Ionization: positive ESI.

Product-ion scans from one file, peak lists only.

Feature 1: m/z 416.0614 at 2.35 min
77.0388: 14
78.0343: 5
105.0335: 26
106.0291: 15
117.0343: 9
121.0300: 4
124.0398: 100
125.0429: 5
133.0292: 42
135.0451: 12
145.0300: 9
163.0390: 25
166.0501: 7
265.0353: 15
295.0438: 6

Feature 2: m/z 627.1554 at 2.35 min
627.1554: 100

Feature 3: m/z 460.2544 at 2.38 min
460.2544: 100

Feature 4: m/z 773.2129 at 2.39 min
773.2129: 100

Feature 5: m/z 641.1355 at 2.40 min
301.0351: 15
641.1355: 100

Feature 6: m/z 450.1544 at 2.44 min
96.9619: 30
112.9564: 15
113.9646: 22
117.9356: 11
118.0870: 22
130.9677: 36
158.9622: 22
163.0398: 47
190.0503: 10
194.1191: 12
224.1290: 24
279.0936: 41
280.0966: 9
301.0347: 14
303.0509: 100
304.0535: 19
435.0914: 17
450.1544: 91

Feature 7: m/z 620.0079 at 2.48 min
163.0409: 32
176.9646: 100
177.9695: 34
178.9669: 19
187.9558: 32
188.9636: 23
193.9674: 20
194.9727: 18
204.9591: 17
205.9654: 17
216.9581: 22
232.9530: 58
233.9612: 40
250.9632: 41
297.9926: 17
298.9988: 24
354.9911: 31
411.9877: 21

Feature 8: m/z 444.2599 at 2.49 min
444.2599: 100

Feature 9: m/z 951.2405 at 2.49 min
951.2405: 100

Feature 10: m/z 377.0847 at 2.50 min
355.1032: 100
377.0847: 14

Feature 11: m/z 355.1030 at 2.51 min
355.1030: 100

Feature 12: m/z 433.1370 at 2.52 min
127.0402: 53
433.1371: 100

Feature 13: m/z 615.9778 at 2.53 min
118.0871: 7
135.0446: 7
145.0295: 11
163.0401: 100
164.0436: 11
224.1286: 8
237.0399: 7
257.9854: 7
279.0940: 10
281.0299: 14
282.0367: 9
295.0613: 7
323.0553: 8
325.0923: 12
406.1643: 7
433.1346: 11
443.0612: 8
615.9782: 9

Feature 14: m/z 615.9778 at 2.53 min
67.0550: 23
123.0538: 26
135.1092: 25
147.0429: 32
163.0410: 100
192.9946: 47
199.9633: 18
215.9590: 40
216.9617: 48
217.9652: 21
223.0729: 21
232.9682: 17
233.0569: 21
246.9645: 22
321.9869: 31
377.9790: 27
425.0412: 19
568.4409: 20

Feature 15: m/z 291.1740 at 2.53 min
135.0446: 6
145.0291: 9
163.0399: 100
163.1007: 6
164.0430: 11

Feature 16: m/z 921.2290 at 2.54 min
921.2290: 100

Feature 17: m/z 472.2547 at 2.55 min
472.2547: 100

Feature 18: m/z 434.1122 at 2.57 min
96.9616: 35
112.9564: 15
113.9643: 23
117.9356: 12
118.0868: 23
130.9674: 39
147.0445: 49
158.9624: 34
163.0394: 100
164.0431: 11
165.0544: 11
194.1181: 12
224.1283: 26
279.0936: 26
287.0557: 26
325.0914: 22
349.0891: 11
434.1121: 78

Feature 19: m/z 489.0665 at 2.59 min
89.0389: 9
117.0332: 25
121.0285: 9
123.0445: 6
133.0381: 4
135.0436: 19
145.0299: 26
149.0301: 4
151.0377: 7
163.0414: 100
164.0450: 11
177.0204: 11
285.0822: 4

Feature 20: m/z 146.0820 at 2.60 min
146.0820: 100

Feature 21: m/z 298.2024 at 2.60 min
298.2024: 100

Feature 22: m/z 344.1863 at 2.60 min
344.1863: 100

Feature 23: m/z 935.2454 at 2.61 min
935.2454: 100

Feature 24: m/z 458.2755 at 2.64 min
458.2755: 100

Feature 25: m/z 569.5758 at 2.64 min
569.5757: 100
569.9097: 84

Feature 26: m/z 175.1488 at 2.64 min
175.1488: 100

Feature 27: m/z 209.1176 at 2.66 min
191.1072: 51
209.1176: 100

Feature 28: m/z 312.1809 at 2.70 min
312.1808: 100

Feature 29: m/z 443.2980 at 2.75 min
443.2980: 100

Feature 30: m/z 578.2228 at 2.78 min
96.9615: 50
112.9566: 28
113.9642: 39
117.9351: 17
118.0867: 37
130.9672: 62
145.0289: 16
158.9621: 40
163.0396: 100
171.1499: 18
177.0551: 31
194.1177: 21
224.1283: 43
279.0941: 56
325.0923: 38
341.1385: 18
354.2852: 19
578.2230: 65

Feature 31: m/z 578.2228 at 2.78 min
60.0832: 12
81.0362: 4
93.0354: 8
117.0361: 5
119.0490: 5
125.0618: 14
135.0439: 9
145.0300: 19
149.0602: 70
150.0615: 9
153.0550: 71
154.0587: 6
163.0396: 100
164.0417: 20
195.0656: 30
307.0778: 7
578.2239: 30

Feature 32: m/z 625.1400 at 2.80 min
625.1400: 100

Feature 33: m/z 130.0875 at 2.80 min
130.0876: 100

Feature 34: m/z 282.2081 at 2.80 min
282.2081: 100

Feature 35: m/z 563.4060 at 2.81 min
563.4060: 100

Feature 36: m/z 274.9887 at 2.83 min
274.9887: 100

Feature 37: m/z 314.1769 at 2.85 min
314.1769: 100

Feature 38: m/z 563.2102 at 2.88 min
96.9617: 13
113.9644: 8
118.0871: 10
119.0498: 8
130.9672: 17
147.0452: 90
148.0485: 10
158.9623: 11
163.0399: 17
224.1290: 11
279.0939: 21
303.0510: 100
304.0539: 17
331.1544: 10
339.1076: 12
465.1023: 13
558.2539: 8
563.2101: 17

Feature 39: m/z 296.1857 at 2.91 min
296.1857: 100

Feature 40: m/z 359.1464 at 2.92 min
359.1464: 100

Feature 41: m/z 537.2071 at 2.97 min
98.0972: 4
144.1029: 63
144.1600: 4
145.1058: 6
296.2242: 100
296.3054: 7
297.2260: 27
298.2090: 10

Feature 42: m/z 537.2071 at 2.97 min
110.0965: 7
136.0746: 11
144.0449: 15
148.0392: 100
149.0449: 10
162.0533: 10
166.0863: 16
172.0398: 54
173.0441: 12
190.0487: 14
204.0663: 76
205.0681: 14
255.1095: 13
283.1081: 27
301.1181: 54
302.1175: 9
343.1301: 10
357.1481: 10

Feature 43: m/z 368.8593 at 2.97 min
368.8593: 100
369.1936: 66

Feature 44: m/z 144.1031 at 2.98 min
144.1031: 100

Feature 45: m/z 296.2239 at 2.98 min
296.2239: 100

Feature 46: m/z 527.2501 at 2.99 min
96.9619: 11
118.0871: 7
130.9675: 12
145.0294: 11
145.1346: 8
158.9621: 9
163.0401: 100
164.0433: 11
224.1286: 8
279.0938: 11
307.0809: 9
325.0924: 42
326.0957: 8
368.8594: 10
369.1933: 7
439.1240: 10
461.1056: 8
527.2502: 27

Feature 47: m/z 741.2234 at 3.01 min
741.2234: 100

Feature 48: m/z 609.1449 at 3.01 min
609.1449: 100

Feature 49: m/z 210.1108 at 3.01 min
124.1129: 63
210.1108: 100

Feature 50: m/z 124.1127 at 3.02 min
124.1127: 100

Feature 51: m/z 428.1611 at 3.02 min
127.9818: 13
140.9879: 17
155.0042: 11
168.0115: 9
169.0177: 12
170.0270: 6
178.0329: 6
192.0098: 6
196.0420: 18
197.0518: 19
224.0375: 25
241.0486: 7
242.0479: 100
243.0525: 13
244.0502: 8
259.0516: 11
300.0765: 11
428.1595: 25

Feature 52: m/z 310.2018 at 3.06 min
310.2018: 100

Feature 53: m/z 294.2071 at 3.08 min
294.2071: 100

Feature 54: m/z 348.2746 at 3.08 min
89.9406: 16
96.9618: 51
112.9571: 27
113.9646: 31
117.9357: 19
118.0871: 34
130.9672: 64
147.0451: 37
158.9621: 46
177.0559: 19
194.1188: 18
222.1136: 27
224.1283: 37
263.9724: 17
279.0939: 50
287.0554: 22
315.0865: 17
348.2746: 100

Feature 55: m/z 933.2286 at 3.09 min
933.2286: 100

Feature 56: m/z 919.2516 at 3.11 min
919.2516: 100

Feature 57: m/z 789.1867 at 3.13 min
789.1867: 100

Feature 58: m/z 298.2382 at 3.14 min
298.2382: 100

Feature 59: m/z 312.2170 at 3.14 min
312.2170: 100

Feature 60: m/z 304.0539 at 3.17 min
96.9614: 10
100.0762: 3
112.9558: 5
113.9645: 5
118.0868: 10
130.9674: 10
133.0530: 4
158.9621: 8
163.0396: 8
171.1487: 4
194.1183: 5
224.1283: 12
278.1026: 4
279.0941: 19
280.0972: 4
301.0344: 18
302.0375: 4
304.0537: 100
